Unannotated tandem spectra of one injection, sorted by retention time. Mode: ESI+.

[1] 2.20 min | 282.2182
S [> 40 %]:
247.1759	264.2150	265.2074
M [10–40 %]:
149.0980	212.0764	219.1273	222.1002	237.2303	238.0566	240.8663
W [≤ 10 %]:
109.0903	137.0824	139.1505	145.1468	156.9951	167.1579	169.1561	177.1216	179.1502	194.1534	196.9329	216.9463	223.1885	226.1742	238.9152	239.9184	246.2312	266.1693

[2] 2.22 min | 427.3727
S [> 40 %]:
101.0584	111.0426	129.0529
W [≤ 10 %]:
121.8490	136.0595	147.0631	189.9846	194.0683	269.2076	288.9377	298.6806	318.8499	411.8392

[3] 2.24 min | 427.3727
S [> 40 %]:
269.1319
M [10–40 %]:
128.9760	287.1533
W [≤ 10 %]:
111.0461	141.1432	409.0342	410.1328

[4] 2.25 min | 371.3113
S [> 40 %]:
101.0585	111.0425	129.0529
M [10–40 %]:
147.0627	195.0336	285.0058
W [≤ 10 %]:
135.9474	138.9905	193.9182	316.8508	329.0813	330.9212	361.9582

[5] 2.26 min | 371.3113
S [> 40 %]:
259.1295
M [10–40 %]:
129.0044	146.9654	241.1024	355.0881
W [≤ 10 %]:
353.0754	354.0712

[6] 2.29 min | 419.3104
S [> 40 %]:
127.0263	275.1302	293.1018
M [10–40 %]:
400.9011	401.9110
W [≤ 10 %]:
71.0380	148.9640	167.0320	288.9967	296.8434	336.3195	355.9830	356.9853	358.7992	359.8457	374.8739	376.9659	377.9787	378.7869	384.0949	402.9525

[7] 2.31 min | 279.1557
S [> 40 %]:
205.0193
M [10–40 %]:
149.0005	166.9877	261.1099
W [≤ 10 %]:
183.1327	203.2317	223.1305	234.8512	237.9555	243.1601	251.2820	262.0486

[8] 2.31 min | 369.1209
S [> 40 %]:
327.0733	369.1198
W [≤ 10 %]:
261.0634	269.9611

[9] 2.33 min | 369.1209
S [> 40 %]:
327.0642
M [10–40 %]:
327.9777	351.0942	352.2209
W [≤ 10 %]:
200.1936	266.1056	281.0249	283.1884	283.9617	285.2045	289.1572	293.2854	305.7798	307.1585	309.0416	310.9292	313.3781	323.3723	325.0669	328.9098	337.0274	338.9086	341.8948	360.4094

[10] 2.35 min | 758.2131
S [> 40 %]:
281.0629	503.1305
M [10–40 %]:
341.0461	429.1736	739.8754
W [≤ 10 %]:
221.1084	265.1217	282.0485	294.9468	355.0727	415.3057	429.8532	445.2012	483.2630	574.8975	592.2415	593.9512	604.7460	625.9457	657.4673	669.7284	695.9781	697.6913	713.7711	714.9749	716.3022	722.7399	740.7345

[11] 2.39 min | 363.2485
S [> 40 %]:
247.0254
M [10–40 %]:
99.1362	149.0209	265.2145	345.0121
W [≤ 10 %]:
205.2365	265.9056	300.9303	302.8703	319.8696	321.7859	327.8980	345.9213

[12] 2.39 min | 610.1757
S [> 40 %]:
355.0650
M [10–40 %]:
149.0428	221.0812	239.0917	281.0473	285.0058	299.0576	400.9786
W [≤ 10 %]:
167.0527	225.0394	229.9198	266.9961	344.9715	415.0318	418.9895

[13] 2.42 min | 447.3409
S [> 40 %]:
358.8938	407.7832
M [10–40 %]:
149.0213	179.0324	318.8511	356.8951	417.7785
W [≤ 10 %]:
101.1047	110.1312	120.9804	122.8428	136.1338	136.8709	138.9905	164.1874	166.1206	181.0308	214.8413	222.8014	316.8514	328.8478	357.9008	376.4323	389.7737	406.7849

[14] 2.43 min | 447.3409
S [> 40 %]:
141.1208	289.0306	307.1391	430.9671
M [10–40 %]:
149.0922	387.8328	407.0341	429.1420	430.0678
W [≤ 10 %]:
195.0579	275.2955	287.0215	340.9350	347.1243	350.0108	361.1035	367.7946	369.1021	371.0688	385.0346	386.4666	387.1127	388.6867	402.8862	404.8056	411.0693	419.8945	431.8570

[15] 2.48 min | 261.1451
S [> 40 %]:
163.0134
M [10–40 %]:
151.0132	181.0230	237.9061
W [≤ 10 %]:
103.9203	125.9256	200.0965	218.7806

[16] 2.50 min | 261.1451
S [> 40 %]:
243.2115	244.1373
M [10–40 %]:
137.0799	165.1526	215.0552	217.0811
W [≤ 10 %]:
89.0556	118.8995	163.0025	173.1838	180.9007	193.0744	197.0131	201.2550	203.2277	217.9210	220.9285	225.1019

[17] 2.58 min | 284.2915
S [> 40 %]:
143.0419	266.1916	267.0758
M [10–40 %]:
168.0214	213.0392	239.1349	239.9590	248.2950	249.1817
W [≤ 10 %]:
95.1054	102.1104	110.0495	127.0596	135.9793	154.0362	156.1111	174.1130	174.9430	197.0939	204.0948	214.1532	221.1053	221.8867	223.0894	225.0305	228.2739	231.2746	256.2953

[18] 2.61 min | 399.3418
S [> 40 %]:
101.0585	111.0426	129.0529	158.9015	199.0698	326.9777
M [10–40 %]:
98.9831	114.0901	143.0085	176.9116	207.9458	211.9925	223.0094	261.1278	306.0024	321.0436
W [≤ 10 %]:
90.8915	95.0852	101.0945	109.1002	147.0610	179.1348	248.2178	278.8091	305.3012	332.1261

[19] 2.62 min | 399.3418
S [> 40 %]:
255.1628	299.2292	381.2316
M [10–40 %]:
128.9942	199.0855	273.1910	326.9002	371.0439	382.2025
W [≤ 10 %]:
202.1173	227.2208	240.0449	261.1749	269.2081	283.8840	300.0943	322.3113	323.0757	325.0656	338.2304	339.1425	349.1254	354.2589	355.1364	357.8817	363.3392	364.1503	367.3880

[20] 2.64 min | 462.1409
S [> 40 %]:
399.2175	426.9310	444.2222	445.1497
M [10–40 %]:
299.0395	390.2039	402.2222	406.1387	409.1719	416.1321	417.0666	418.1444	420.9165	430.1551	434.0629	435.0235	443.2853	453.1847	453.8515	457.1760
W [≤ 10 %]:
302.3052	386.1728	398.1513	404.2581	423.9007	432.4963	450.5086	452.2248

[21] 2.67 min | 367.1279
S [> 40 %]:
160.0404	217.0610
M [10–40 %]:
220.0395	335.1013
W [≤ 10 %]:
90.0539	91.0531	114.0357	116.0691	172.0403	176.0680	200.0347	203.0786	208.0938	232.0604	234.0550	317.0910	367.1277

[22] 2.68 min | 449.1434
S [> 40 %]:
393.0810
M [10–40 %]:
337.0189	449.1425
W [≤ 10 %]:
260.9885

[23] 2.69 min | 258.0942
S [> 40 %]:
104.1056
M [10–40 %]:
124.9981	184.0699
W [≤ 10 %]:
133.0632	240.1561

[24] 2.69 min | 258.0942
S [> 40 %]:
104.0507	240.1974
M [10–40 %]:
212.1807	222.8299	241.1146
W [≤ 10 %]:
111.1089	120.1140	126.0096	133.1363	154.1086	156.1025	169.0905	179.1000	184.1499	213.2228	214.0860	226.1911	230.0771	255.0815

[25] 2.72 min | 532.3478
S [> 40 %]:
375.1667	431.2281
M [10–40 %]:
487.2896
W [≤ 10 %]:
319.1044	532.3469

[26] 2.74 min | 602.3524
S [> 40 %]:
487.2870	567.4083	584.3636	585.4860
M [10–40 %]:
408.2906	414.2255	539.2480	566.4085	583.5422
W [≤ 10 %]:
215.1793	268.2043	407.1872	415.2771	431.3044	481.7493	488.3223	512.1107	514.3187	521.5598	523.6542	526.8078	542.2424	544.3135	557.2950	558.4451	570.1860	595.6638	598.5967

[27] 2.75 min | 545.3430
S [> 40 %]:
527.2118	528.3245
M [10–40 %]:
343.2576	373.2535	481.8883	489.1594	497.3534	500.2565	503.0776	509.5530	510.3494	513.3738	526.3169	536.2698	537.6885
W [≤ 10 %]:
369.2013	447.1912	451.3220	454.9902	458.9947	469.5530	486.4259	487.2375	491.2388	498.8254	523.2534	538.8893	541.7964

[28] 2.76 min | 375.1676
S [> 40 %]:
263.0435	319.1054	375.1672

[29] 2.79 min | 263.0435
S [> 40 %]:
245.1834
M [10–40 %]:
165.1676	217.1621
W [≤ 10 %]:
116.0899	142.0131	148.1453	152.9946	163.1716	179.1278	203.2138	205.2273	206.0004	215.0387	219.1628	227.1081	234.1936	235.2623

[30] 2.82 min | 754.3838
S [> 40 %]:
268.0928	736.5027
M [10–40 %]:
639.4171	717.5919	721.5514	735.5908	737.4325	750.5808
W [≤ 10 %]:
401.2453	420.3261	469.1338	480.3865	487.3537	581.4359	591.5298	600.4467	613.7264	622.3386	649.4669	652.9596	655.5503	691.4031	693.5192	704.9172	710.1067	719.4728	728.9030	747.2351

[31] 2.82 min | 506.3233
S [> 40 %]:
376.1703	377.1728
M [10–40 %]:
108.0429	114.0896	320.1094	321.1104	375.1660	433.2345
W [≤ 10 %]:
109.0464	118.1358	120.0775	130.9158	146.0758	168.1643	179.0471	184.0265	236.0571	263.0388	288.2211	308.2921	319.1045	322.6971	346.1961	393.0694	432.2284	489.2993

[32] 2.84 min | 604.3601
S [> 40 %]:
116.0692
M [10–40 %]:
117.0724	118.0848	375.1670	431.2287
W [≤ 10 %]:
118.0732	487.2903

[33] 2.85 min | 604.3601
S [> 40 %]:
487.2792
M [10–40 %]:
265.2389	431.3007	586.2962	587.4178
W [≤ 10 %]:
135.1056	163.1193	263.2759	263.9889	288.0436	319.2413	341.4204	362.3158	375.2476	397.3787	461.1717	518.5249	544.4553	546.4562	548.7023	560.4580	569.3240	572.1830	577.2838	583.1440	595.5514	598.2545	599.2209

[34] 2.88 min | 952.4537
S [> 40 %]:
692.4503	934.8361
M [10–40 %]:
577.7288	610.7593	686.3085	706.6315	813.8090	858.6711	908.6666	916.1202	917.6371	930.2700	932.5903	933.8574	936.0406
W [≤ 10 %]:
242.1575	445.1203	485.4178	504.1998	553.6871	645.5537	734.4462	749.7914	776.5306	863.8125	889.4612	896.4387	924.7343

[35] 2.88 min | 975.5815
S [> 40 %]:
375.1671	376.1705	432.2318
M [10–40 %]:
319.1048	377.1738	431.2278	433.2346
W [≤ 10 %]:
320.1100	321.1093	487.2873	488.2989	489.2971

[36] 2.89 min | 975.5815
S [> 40 %]:
375.1328	376.1122	432.2060	487.2419	488.2780	489.2539
M [10–40 %]:
377.1188	431.2040	433.1891
W [≤ 10 %]:
262.9718	264.0422	319.1003	320.0450	321.1146	957.5303	958.4631

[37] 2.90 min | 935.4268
S [> 40 %]:
375.1688	431.2313	487.3481
M [10–40 %]:
899.9996	910.7128	917.3339
W [≤ 10 %]:
253.1706	319.1726	345.2506	397.0025	449.0214	523.2627	595.2258	633.9751	696.5247	735.4412	736.3870	739.2876	741.2935	788.2941	821.9082	890.6204	903.5535	906.9353	908.5171	911.5927	918.3621	926.9713

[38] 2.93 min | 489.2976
S [> 40 %]:
376.1707	377.1730
M [10–40 %]:
320.1081	321.1109	375.1654	433.2343
W [≤ 10 %]:
319.1057	432.2281

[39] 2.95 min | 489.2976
S [> 40 %]:
433.2416
M [10–40 %]:
377.1784	432.3155
W [≤ 10 %]:
376.1716	431.3777

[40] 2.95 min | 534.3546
S [> 40 %]:
376.1703	377.1728	432.2318	433.2347	489.2961
M [10–40 %]:
488.2941	534.3528
W [≤ 10 %]:
375.1678	431.2249

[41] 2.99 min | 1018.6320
S [> 40 %]:
1001.4363
M [10–40 %]:
596.1688	802.3567	851.4882	903.7106	937.3446	953.4797	956.4817	960.5648	975.3734	984.0267	986.6824	990.3441
W [≤ 10 %]:
519.2817	535.5651	569.2845	611.5778	621.5325	634.5310	644.6665	660.5677	662.3257	779.0350	845.4425	885.5197	957.5945	958.2312	974.5808

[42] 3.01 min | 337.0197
S [> 40 %]:
337.0192
M [10–40 %]:
151.0134	163.0133	175.0130	227.0435
W [≤ 10 %]:
95.0844	98.9830	107.0478	109.0746	109.1000	129.0683	131.0836	133.0033	141.0680	147.0783	159.0781	169.0736	181.0236	187.0126	209.0342	211.0487	221.0328	236.9687	239.0433	254.9787	257.0545	279.0890	307.0073

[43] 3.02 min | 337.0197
S [> 40 %]:
279.1619	319.2015
M [10–40 %]:
121.0822	301.2436	302.2634	309.1859	320.1655
W [≤ 10 %]:
95.1153	123.0979	141.1708	147.1276	163.0623	165.1071	192.0487	199.0609	221.2825	239.0667	243.2183	247.2769	250.1793	269.0030	273.1664	277.1266	280.2168	287.2010	288.1799	291.2191	295.1760

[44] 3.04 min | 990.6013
S [> 40 %]:
690.7015	691.7747	972.6583	973.5173
M [10–40 %]:
375.2635	486.1429	487.3987	577.5814	578.7256	604.6219	687.7435	705.7317	706.6617	715.7833	716.7869	717.7338	745.4047	770.5011	795.0647	801.5356	833.4021	882.2570	897.2000	944.8127	955.6636	962.5562	974.3898	990.5887

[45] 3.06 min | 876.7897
S [> 40 %]:
577.5104	603.5262
M [10–40 %]:
95.0843	265.2494
W [≤ 10 %]:
97.0999	109.0998	111.1152	121.0994	123.1146	135.1148	137.1298	149.1302	239.2332	247.2381	274.9221	313.2660	443.9525	575.4984	579.5142	605.5539

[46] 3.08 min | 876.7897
S [> 40 %]:
577.5620
M [10–40 %]:
603.6858	859.8202
W [≤ 10 %]:
549.6232	575.5327	579.5184	605.6470	858.4141

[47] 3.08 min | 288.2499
S [> 40 %]:
106.0849	228.2006
M [10–40 %]:
107.0882	227.1970
W [≤ 10 %]:
97.0636	121.0269	124.9979	162.9713	177.0647	179.0697	271.1647	271.2030

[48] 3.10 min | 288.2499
S [> 40 %]:
106.0706	228.1594
M [10–40 %]:
227.2262	271.2502
W [≤ 10 %]:
229.1790	231.2387	243.2333	244.1382	253.1596	257.1473	261.1068	272.1729

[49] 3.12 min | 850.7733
S [> 40 %]:
551.5891	577.5873
M [10–40 %]:
549.5399	644.4751	712.3907	713.5449	736.4432	768.2249	769.3335	791.5604	793.5787	818.8723	832.9098	833.7823
W [≤ 10 %]:
507.1345	550.3899	575.5223	605.7157	612.6967	698.4629	702.3947	788.5748	790.2494	792.5500	804.1821	808.6014	815.6520	834.6873

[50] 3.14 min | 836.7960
S [> 40 %]:
749.4982	755.0609	777.7104
M [10–40 %]:
449.4459	512.1410	610.6121	651.4343	653.7288	659.4818	673.2706	697.4926	712.8851	739.0408	780.5480	818.7026	819.6497	828.0300
W [≤ 10 %]:
207.8747	385.2643	386.4313	392.2953	482.2080	664.4304	746.6195	750.6910	778.3787	808.5920	822.7976

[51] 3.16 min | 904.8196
S [> 40 %]:
721.1842	817.6338	822.9078	845.3597	878.2164
M [10–40 %]:
412.2613	499.1818	620.2723	658.1874	740.3511	741.2341	757.1584	759.3682	770.4517	772.2711	779.6322	787.4033	805.7046	823.6123	837.2872	838.7842	860.6117	863.7690	866.3087	873.6504	879.8568	884.8715	896.5139

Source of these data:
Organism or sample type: Homo sapiens
Mass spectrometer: LTQ Orbitrap Velos
Method: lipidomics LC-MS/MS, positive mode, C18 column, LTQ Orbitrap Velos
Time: 24 h
Strain: Calu-3
Extract: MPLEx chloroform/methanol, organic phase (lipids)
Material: cultured lung cells, lipid extract
Treatment: mock infection
Project: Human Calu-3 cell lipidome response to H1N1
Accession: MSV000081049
